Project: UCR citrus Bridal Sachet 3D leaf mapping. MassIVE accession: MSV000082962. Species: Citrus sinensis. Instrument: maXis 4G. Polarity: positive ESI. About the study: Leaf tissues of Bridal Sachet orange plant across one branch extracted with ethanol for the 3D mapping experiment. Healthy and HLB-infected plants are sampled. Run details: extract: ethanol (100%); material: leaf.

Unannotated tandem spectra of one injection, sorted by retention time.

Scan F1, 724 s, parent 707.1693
- 707.171|999
- 447.108|40
- 223.070|36
- 371.105|29
- 372.105|27
- 373.099|27
- 356.071|24
- 357.060|24
- 151.046|23
- 398.133|20
- 241.887|19
- 208.006|18
- 225.037|17
- 696.237|17
- 359.034|16
- 446.134|16
- 115.076|15
- 168.042|15
- 432.103|15
- 227.038|14
- 227.017|13
- 371.044|13

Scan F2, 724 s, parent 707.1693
- 707.168|999
- 287.104|39
- 371.109|37
- 291.219|34
- 320.938|33
- 361.030|33
- 239.092|32
- 167.087|30
- 87.038|29
- 346.788|29
- 704.834|28
- 179.001|27
- 633.500|27
- 647.799|27
- 586.173|25
- 339.027|24
- 215.989|21
- 223.058|21
- 302.082|21
- 342.010|21
- 370.779|21
- 422.007|21

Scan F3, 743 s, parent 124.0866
- 124.087|999
- 82.935|18

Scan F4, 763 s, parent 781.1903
- 781.190|999
- 371.101|94
- 372.103|59
- 299.055|50
- 356.066|36
- 445.116|36
- 207.040|34
- 357.061|34
- 223.065|32
- 285.011|32
- 300.059|32
- 226.042|31
- 777.549|30
- 447.130|28
- 779.491|27
- 373.295|25
- 340.198|22
- 359.016|21
- 441.980|21
- 168.043|20
- 430.069|19
- 450.165|19

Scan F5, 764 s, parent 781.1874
- 781.186|999
- 371.100|47
- 373.100|46
- 372.101|40
- 356.068|31
- 355.069|31
- 299.062|30
- 285.010|29
- 504.113|25
- 374.110|22
- 506.096|22
- 224.060|20
- 286.012|19
- 503.109|18
- 225.050|18
- 283.039|17
- 287.003|16
- 357.057|16
- 358.051|16
- 505.100|16
- 216.001|15
- 445.140|15

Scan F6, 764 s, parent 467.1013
- 467.100|999
- 451.808|37
- 162.906|30
- 267.118|29
- 90.978|26
- 447.113|24
- 286.801|23
- 300.770|23
- 381.182|23
- 191.089|22
- 295.894|19
- 462.044|19
- 151.039|18
- 215.998|17
- 447.092|14
- 459.465|14

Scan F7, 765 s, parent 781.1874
- 781.184|999
- 371.100|74
- 223.064|54
- 373.102|45
- 372.101|41
- 707.097|37
- 374.106|34
- 447.121|31
- 778.232|28
- 225.038|27
- 445.121|26
- 226.043|25
- 285.006|22
- 779.232|21
- 169.078|20
- 779.505|19
- 505.098|18
- 167.059|17
- 566.882|17
- 240.979|15
- 615.986|15
- 286.040|15

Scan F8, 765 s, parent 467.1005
- 467.103|999
- 299.061|141
- 302.817|123
- 251.119|106
- 361.021|88
- 447.115|70
- 191.905|67
- 229.015|67
- 414.823|60
- 395.066|56

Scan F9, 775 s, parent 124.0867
- 124.086|999
- 123.962|118
- 124.031|53
- 123.087|26

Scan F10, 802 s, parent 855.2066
- 855.208|999
- 371.097|250
- 225.047|196
- 372.101|193
- 299.058|177
- 373.098|163
- 356.067|161
- 300.065|133
- 445.119|124
- 286.002|109
- 447.112|101
- 355.069|97
- 285.019|96
- 283.030|86
- 431.096|84
- 359.027|80
- 357.064|63
- 301.057|61
- 362.041|60
- 226.037|59
- 521.212|59
- 191.001|56

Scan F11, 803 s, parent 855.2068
- 855.209|999
- 371.103|224
- 372.101|195
- 299.059|127
- 446.126|105
- 355.069|97
- 357.062|94
- 373.093|88
- 445.128|79
- 267.003|76
- 300.055|69
- 356.066|67
- 361.028|65
- 285.007|64
- 359.027|63
- 447.116|61
- 430.099|58
- 297.080|57
- 374.094|56
- 301.065|53
- 268.978|46
- 225.039|45

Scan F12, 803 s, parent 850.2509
- 355.066|999
- 371.100|917
- 299.061|681
- 225.041|549
- 359.036|475
- 445.118|413
- 223.063|363
- 266.998|363
- 285.006|359
- 373.095|322
- 356.074|314
- 807.995|314
- 300.068|277
- 429.085|272
- 446.127|260
- 341.018|252
- 503.106|215
- 297.054|190
- 91.060|165
- 281.049|165
- 447.113|165
- 284.149|161

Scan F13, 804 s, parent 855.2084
- 855.204|999
- 373.102|160
- 371.103|159
- 299.060|126
- 356.064|98
- 355.067|88
- 372.097|84
- 297.089|82
- 300.058|63
- 225.046|62
- 357.081|60
- 853.460|55
- 447.123|47
- 429.096|46
- 266.991|42
- 285.009|42
- 503.112|42
- 360.030|38
- 686.987|35
- 852.057|35
- 521.135|33
- 369.062|32

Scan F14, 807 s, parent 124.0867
- 124.087|999
- 106.066|26

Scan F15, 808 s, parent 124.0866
- 124.086|999
- 83.062|17

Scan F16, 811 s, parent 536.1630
- 299.062|999
- 503.111|559
- 300.063|519
- 504.110|387
- 519.142|375
- 167.061|351
- 359.030|208
- 225.039|194
- 521.130|184
- 281.048|172
- 283.034|160
- 505.112|155
- 361.033|148
- 415.036|141
- 520.147|139
- 239.095|120
- 416.031|110
- 209.011|105
- 297.076|105
- 506.119|103
- 417.031|98
- 302.063|91

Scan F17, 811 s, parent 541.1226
- 541.120|999
- 301.061|74
- 505.098|72
- 521.129|64
- 538.173|53
- 417.035|52
- 248.983|38
- 299.072|36
- 219.186|35
- 300.055|34
- 271.003|32
- 302.078|32
- 506.111|32
- 539.271|32
- 240.095|30
- 523.125|29
- 296.889|27
- 167.058|26
- 168.066|26
- 371.005|26
- 504.102|24
- 91.058|23

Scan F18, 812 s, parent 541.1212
- 541.120|999
- 301.058|108
- 538.157|85
- 505.104|60
- 539.169|59
- 522.144|58
- 300.066|55
- 521.131|45
- 299.058|34
- 151.036|29
- 417.031|26
- 507.081|25
- 507.104|24
- 484.761|22
- 149.044|20
- 299.310|20
- 371.210|18
- 415.015|18
- 168.066|18
- 526.349|18
- 281.052|17
- 539.371|17

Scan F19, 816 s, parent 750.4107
- 709.382|999
- 710.383|383
- 711.382|360
- 712.380|225
- 693.374|114
- 487.178|72
- 695.354|65
- 471.151|50
- 489.154|50
- 631.430|48
- 332.154|47
- 333.067|46
- 694.350|46
- 637.280|44

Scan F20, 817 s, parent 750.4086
- 709.381|999
- 710.386|467
- 711.384|348
- 712.385|157
- 693.347|108
- 695.359|99
- 694.364|74
- 219.093|69
- 713.394|49
- 331.148|43
- 387.207|40
- 653.315|40

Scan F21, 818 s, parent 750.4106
- 709.381|999
- 710.383|461
- 711.381|399
- 712.383|159
- 693.354|100

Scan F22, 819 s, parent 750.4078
- 709.382|999
- 710.386|449
- 711.383|422
- 712.384|157
- 693.354|124
- 694.355|61
- 695.350|52
- 331.146|44

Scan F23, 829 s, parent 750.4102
- 709.384|999
- 710.392|447
- 711.384|310
- 693.352|218
- 695.349|106
- 712.387|82
- 696.344|68
- 219.094|61
- 713.395|59
- 653.322|53
- 471.162|51
- 677.318|44
- 505.192|43
- 637.288|41

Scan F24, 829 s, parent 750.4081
- 709.384|999
- 710.385|366
- 711.377|348
- 712.375|158
- 693.356|157
- 333.065|88
- 694.358|66
- 299.036|48
- 695.361|43
- 487.183|42
- 637.283|42
- 331.146|41
- 750.412|41

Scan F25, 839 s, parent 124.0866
- 124.086|999
- 123.966|196
- 124.038|152
- 123.094|126
- 124.119|30
- 123.046|19
- 122.971|16
- 123.943|11

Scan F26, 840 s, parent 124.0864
- 124.086|999
- 123.964|164
- 124.036|115
- 123.092|102
- 123.113|22
- 124.016|15
- 124.150|11
- 123.869|8

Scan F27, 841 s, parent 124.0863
- 124.087|999
- 83.056|19

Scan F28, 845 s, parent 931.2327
- 929.224|999
- 931.224|935
- 374.098|116
- 361.022|101
- 529.196|87
- 927.278|87
- 168.033|84
- 257.040|84
- 223.069|81
- 225.043|81
- 649.769|81
- 772.062|81
- 177.123|78
- 357.070|78
- 929.001|75
- 315.891|72
- 358.087|72
- 714.681|72
- 107.966|67
- 360.064|67
- 176.042|64
- 210.953|64

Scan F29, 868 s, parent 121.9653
- 121.965|999
- 103.953|47
- 104.192|23

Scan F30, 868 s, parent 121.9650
- 121.965|999
- 110.941|19

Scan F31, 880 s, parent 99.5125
- 97.010|999
- 88.006|242
- 98.006|139
- 91.006|78
- 89.005|52

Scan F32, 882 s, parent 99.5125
- 97.010|999
- 88.005|877
- 98.006|680
- 78.999|181
- 80.000|133
- 76.935|85

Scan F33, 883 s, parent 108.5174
- 87.004|999
- 98.016|658
- 96.012|217
- 94.012|209
- 88.005|201

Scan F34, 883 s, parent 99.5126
- 97.010|999
- 88.006|401
- 96.010|313
- 87.003|169
- 89.001|128
- 83.083|116
- 90.943|104

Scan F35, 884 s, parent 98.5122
- 97.011|999
- 87.007|871
- 96.007|852
- 92.895|205
- 86.008|160
- 90.947|160
- 88.004|154
- 79.000|141
- 92.947|115

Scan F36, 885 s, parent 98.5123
- 87.005|999
- 96.009|404
- 88.004|231
- 86.006|204
- 95.013|49
- 97.010|46

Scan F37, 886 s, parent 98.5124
- 87.004|999
- 96.009|664
- 97.008|118
- 95.007|113
- 88.023|62
- 77.997|60
- 87.123|60
- 86.007|51

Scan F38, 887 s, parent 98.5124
- 87.006|999
- 96.011|795
- 77.999|235
- 97.011|219
- 90.945|172
- 88.005|114
- 79.996|106
- 96.051|59

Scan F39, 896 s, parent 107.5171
- 86.008|999
- 97.029|859
- 105.039|320
- 87.002|300
- 98.012|300
- 104.018|280
- 88.930|240
- 105.015|220

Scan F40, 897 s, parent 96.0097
- 87.005|999
- 96.010|419
- 86.008|118
- 78.000|65
